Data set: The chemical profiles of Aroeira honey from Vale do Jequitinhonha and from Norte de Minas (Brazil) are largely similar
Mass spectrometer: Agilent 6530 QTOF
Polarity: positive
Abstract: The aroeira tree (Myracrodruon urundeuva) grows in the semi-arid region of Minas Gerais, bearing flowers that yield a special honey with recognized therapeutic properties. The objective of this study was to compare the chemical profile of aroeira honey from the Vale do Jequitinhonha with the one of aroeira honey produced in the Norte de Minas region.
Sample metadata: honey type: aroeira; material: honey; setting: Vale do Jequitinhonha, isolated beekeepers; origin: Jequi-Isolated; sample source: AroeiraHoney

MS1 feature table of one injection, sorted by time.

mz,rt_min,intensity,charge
111.938,4.05,8.9e2,-
122.966,4.06,2.0e3,-
265.023,4.06,1.3e3,-
393.299,4.06,1.2e3,-
134.943,4.06,9.8e2,-
445.796,4.07,1.1e3,-
122.053,4.07,8.7e2,-
198.931,4.07,1.1e3,-
218.931,4.07,8.8e2,-
234.910,4.08,1.1e3,-
150.112,4.10,1.1e3,-
217.109,4.10,8.5e2,-
109.101,4.11,8.9e2,-
111.043,4.11,8.9e2,-
174.992,4.12,1.4e3,-
135.080,4.12,9.2e2,-
132.003,4.12,8.9e2,-
301.196,4.12,1.1e3,-
108.914,4.12,9.0e2,-
167.035,4.13,1.2e3,-
124.040,4.13,1.2e3,-
223.063,4.13,8.9e2,-
106.972,4.14,1.1e3,-
113.061,4.14,1.0e3,-
126.949,4.14,9.5e2,-
255.269,4.15,9.8e2,-
106.992,4.15,8.4e2,-
113.034,4.18,1.3e3,-
414.271,4.18,1.1e3,-
127.073,4.18,8.5e2,-
316.994,4.19,9.4e2,-
156.980,4.20,1.3e3,-
170.998,4.20,1.1e3,-
126.946,4.20,9.3e2,-
132.005,4.20,8.9e2,-
273.184,4.21,1.0e3,-
204.058,4.22,9.0e2,-
157.008,4.23,1.2e3,-
126.967,4.24,8.6e2,-
111.044,4.24,8.4e2,-
303.147,4.25,1.0e3,-
122.054,4.26,1.2e3,-
229.157,4.26,1.0e3,-
114.968,4.26,9.2e2,-
102.945,4.27,1.4e3,-
382.145,4.28,1.2e3,-
316.998,4.28,1.0e3,-
244.942,4.29,1.9e3,-
141.003,4.29,1.4e3,-
229.154,4.29,1.0e3,-
207.030,4.29,8.8e2,-
120.905,4.29,8.7e2,-
166.960,4.30,1.8e3,-
162.113,4.30,8.3e2,-
109.029,4.31,1.0e3,-
134.942,4.32,1.2e3,-
269.106,4.33,1.0e3,-
125.928,4.34,9.1e2,-
339.127,4.34,2.3e3,1
137.061,4.34,1.2e3,-
250.086,4.34,8.9e2,-
114.947,4.36,9.2e2,-
120.954,4.38,2.8e3,-
152.978,4.38,1.3e3,-
233.138,4.38,9.7e2,-
276.143,4.38,9.3e2,-
107.069,4.38,8.4e2,-
140.956,4.39,2.3e3,-
311.138,4.39,9.2e2,-
127.071,4.39,8.3e2,-
151.029,4.39,9.2e2,-
382.148,4.41,1.5e3,-
114.063,4.41,1.3e3,-
150.112,4.42,1.0e3,-
106.972,4.43,1.3e3,-
445.797,4.43,1.2e3,-
271.263,4.44,1.1e3,-
112.956,4.45,1.5e3,-
179.070,4.45,1.4e3,-
316.995,4.45,1.2e3,-
250.881,4.47,9.1e2,-
141.002,4.50,1.2e3,-
245.079,4.50,9.1e2,-
126.967,4.50,1.2e3,-
146.060,4.50,1.1e3,-
142.947,4.50,8.9e2,-
254.993,4.50,8.3e2,-
140.957,4.51,2.1e3,-
329.173,4.51,1.8e3,-
303.149,4.53,8.7e2,-
122.966,4.54,1.8e3,-
219.047,4.54,1.1e3,-
168.951,4.54,8.6e2,-
273.182,4.55,9.3e2,-
170.995,4.55,1.1e3,-
241.030,4.55,8.8e2,-
121.029,4.56,2.9e3,-
142.906,4.56,9.8e2,-
250.085,4.56,9.2e2,-
207.035,4.56,8.2e2,-
